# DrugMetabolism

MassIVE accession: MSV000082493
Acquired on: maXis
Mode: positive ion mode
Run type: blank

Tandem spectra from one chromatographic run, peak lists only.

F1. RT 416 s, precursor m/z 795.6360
99.072 : 20 / 117.084 : 15 / 195.147 : 13 / 231.149 : 11 / 309.284 : 14 / 325.221 : 14 / 403.282 : 11 / 467.312 : 18
496.314 : 19 / 795.633 : 100

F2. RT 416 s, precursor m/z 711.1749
87.038 : 35 / 108.082 : 49 / 117.086 : 53 / 137.104 : 35 / 157.119 : 47 / 175.132 : 100 / 215.145 : 66 / 233.172 : 39
365.138 : 35 / 709.598 : 51

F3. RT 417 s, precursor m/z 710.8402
108.081 : 39 / 117.086 : 80 / 137.103 : 39 / 157.120 : 42 / 166.126 : 42 / 175.128 : 52 / 186.123 : 45 / 233.172 : 32
365.132 : 100 / 707.154 : 43

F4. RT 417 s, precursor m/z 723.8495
99.075 : 28 / 115.071 : 27 / 117.088 : 56 / 166.124 : 28 / 175.134 : 33 / 233.177 : 28 / 495.262 : 38 / 607.392 : 51
663.448 : 100 / 664.460 : 67

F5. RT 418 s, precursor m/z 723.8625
117.085 : 33 / 175.133 : 92 / 327.076 : 36 / 495.265 : 40 / 551.328 : 47 / 607.394 : 74 / 663.455 : 100 / 664.454 : 67
665.471 : 41 / 720.633 : 44

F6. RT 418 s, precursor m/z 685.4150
87.039 : 45 / 108.080 : 63 / 115.072 : 41 / 117.086 : 67 / 166.126 : 67 / 175.132 : 68 / 233.172 : 71 / 625.384 : 53
626.386 : 62 / 682.572 : 100

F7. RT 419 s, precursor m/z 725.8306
108.080 : 67 / 117.086 : 40 / 175.131 : 70 / 233.173 : 57 / 551.333 : 28 / 607.394 : 40 / 608.405 : 33 / 663.458 : 83
664.462 : 33 / 725.825 : 100

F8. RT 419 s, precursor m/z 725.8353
108.078 : 11 / 117.086 : 34 / 137.105 : 26 / 157.121 : 15 / 166.124 : 11 / 175.130 : 48 / 233.175 : 28 / 663.450 : 29
664.457 : 26 / 725.831 : 100

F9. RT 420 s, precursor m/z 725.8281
101.089 : 13 / 117.086 : 29 / 137.103 : 16 / 166.127 : 16 / 175.132 : 31 / 233.175 : 18 / 607.390 : 11 / 663.451 : 29
724.176 : 11 / 725.831 : 100

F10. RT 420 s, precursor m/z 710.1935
108.082 : 39 / 117.086 : 75 / 137.102 : 30 / 175.130 : 51 / 186.122 : 35 / 215.147 : 35 / 365.135 : 100 / 706.474 : 33
706.828 : 53 / 707.576 : 37

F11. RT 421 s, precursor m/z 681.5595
117.085 : 13 / 175.132 : 8 / 233.174 : 9 / 337.104 : 51 / 338.109 : 22 / 365.135 : 100 / 366.141 : 22 / 513.259 : 8
625.379 : 9 / 681.568 : 40

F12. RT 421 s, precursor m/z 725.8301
108.080 : 19 / 117.087 : 34 / 137.104 : 14 / 175.129 : 41 / 233.173 : 26 / 607.389 : 14 / 663.461 : 37 / 664.454 : 22
724.181 : 14 / 725.831 : 100

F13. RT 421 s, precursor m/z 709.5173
117.086 : 95 / 137.104 : 56 / 166.125 : 45 / 175.132 : 47 / 233.168 : 42 / 365.137 : 100 / 706.151 : 38 / 706.485 : 64
706.816 : 90 / 707.578 : 49

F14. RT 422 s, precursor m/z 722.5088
99.074 : 37 / 108.083 : 34 / 117.085 : 84 / 166.125 : 58 / 175.130 : 100 / 233.178 : 57 / 283.262 : 45 / 467.808 : 33
663.454 : 85 / 664.463 : 39

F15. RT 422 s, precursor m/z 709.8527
108.080 : 44 / 115.071 : 42 / 117.086 : 78 / 166.126 : 46 / 175.130 : 58 / 195.147 : 63 / 233.175 : 66 / 365.137 : 100
706.816 : 43 / 707.579 : 65

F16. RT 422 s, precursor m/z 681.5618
157.122 : 5 / 337.103 : 43 / 338.107 : 6 / 365.136 : 100 / 366.139 : 21 / 625.388 : 4 / 681.566 : 38

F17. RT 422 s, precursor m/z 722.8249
99.075 : 66 / 117.087 : 76 / 137.103 : 71 / 166.123 : 76 / 175.130 : 100 / 233.172 : 85 / 273.192 : 63 / 283.262 : 98
663.451 : 96 / 664.464 : 66

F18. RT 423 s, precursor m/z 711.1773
99.076 : 56 / 101.090 : 57 / 108.082 : 71 / 117.086 : 100 / 137.105 : 89 / 175.132 : 94 / 233.173 : 84 / 273.190 : 52
365.141 : 54 / 707.576 : 63

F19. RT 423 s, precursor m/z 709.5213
108.081 : 72 / 117.086 : 97 / 137.104 : 51 / 175.132 : 67 / 215.148 : 51 / 365.137 : 100 / 706.148 : 52 / 706.478 : 45
706.820 : 53 / 707.581 : 85

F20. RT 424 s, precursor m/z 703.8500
108.082 : 82 / 115.071 : 29 / 117.087 : 97 / 137.103 : 40 / 166.124 : 33 / 175.130 : 100 / 195.147 : 32 / 233.173 : 50
291.216 : 51 / 365.138 : 44

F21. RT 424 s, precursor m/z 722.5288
108.080 : 63 / 115.071 : 35 / 117.086 : 100 / 157.121 : 27 / 175.132 : 73 / 233.171 : 67 / 291.211 : 33 / 351.222 : 28
496.329 : 31 / 663.463 : 44

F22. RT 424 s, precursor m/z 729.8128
108.081 : 11 / 117.085 : 13 / 175.128 : 19 / 233.173 : 14 / 725.832 : 48 / 726.167 : 100 / 726.497 : 62 / 726.588 : 22
726.834 : 21 / 727.594 : 14

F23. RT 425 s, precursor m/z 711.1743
108.080 : 39 / 115.072 : 37 / 117.087 : 86 / 137.102 : 44 / 157.119 : 50 / 166.126 : 74 / 175.131 : 100 / 195.147 : 48
233.175 : 81 / 707.588 : 36

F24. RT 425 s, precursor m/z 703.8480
87.037 : 24 / 99.076 : 25 / 108.081 : 61 / 115.070 : 34 / 117.087 : 100 / 137.103 : 46 / 157.120 : 58 / 175.131 : 83
233.173 : 47 / 349.264 : 28

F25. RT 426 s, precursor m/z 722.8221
99.075 : 40 / 117.087 : 72 / 137.104 : 50 / 157.119 : 81 / 175.130 : 100 / 233.174 : 67 / 325.218 : 33 / 447.295 : 34
525.351 : 52 / 663.437 : 43

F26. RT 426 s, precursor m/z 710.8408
108.081 : 76 / 117.086 : 100 / 137.103 : 53 / 166.125 : 51 / 175.130 : 66 / 195.148 : 50 / 195.802 : 62 / 215.145 : 62
365.136 : 68 / 707.581 : 67

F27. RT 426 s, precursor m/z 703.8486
99.076 : 21 / 108.081 : 67 / 115.070 : 32 / 117.086 : 94 / 137.104 : 31 / 157.117 : 20 / 175.131 : 100 / 233.174 : 67
291.215 : 29 / 365.139 : 29

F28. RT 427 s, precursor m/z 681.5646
115.071 : 5 / 117.090 : 5 / 309.284 : 5 / 337.104 : 77 / 338.101 : 9 / 365.137 : 100 / 365.184 : 8 / 366.138 : 30
626.358 : 4 / 681.567 : 72

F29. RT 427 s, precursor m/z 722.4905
108.080 : 48 / 115.071 : 38 / 117.086 : 79 / 166.126 : 35 / 175.131 : 100 / 233.170 : 54 / 267.173 : 32 / 283.265 : 36
663.454 : 50 / 664.461 : 30

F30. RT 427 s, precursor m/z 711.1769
108.081 : 74 / 117.086 : 100 / 137.103 : 66 / 166.124 : 82 / 175.129 : 89 / 186.121 : 52 / 195.803 : 57 / 233.172 : 79
291.217 : 52 / 707.582 : 52
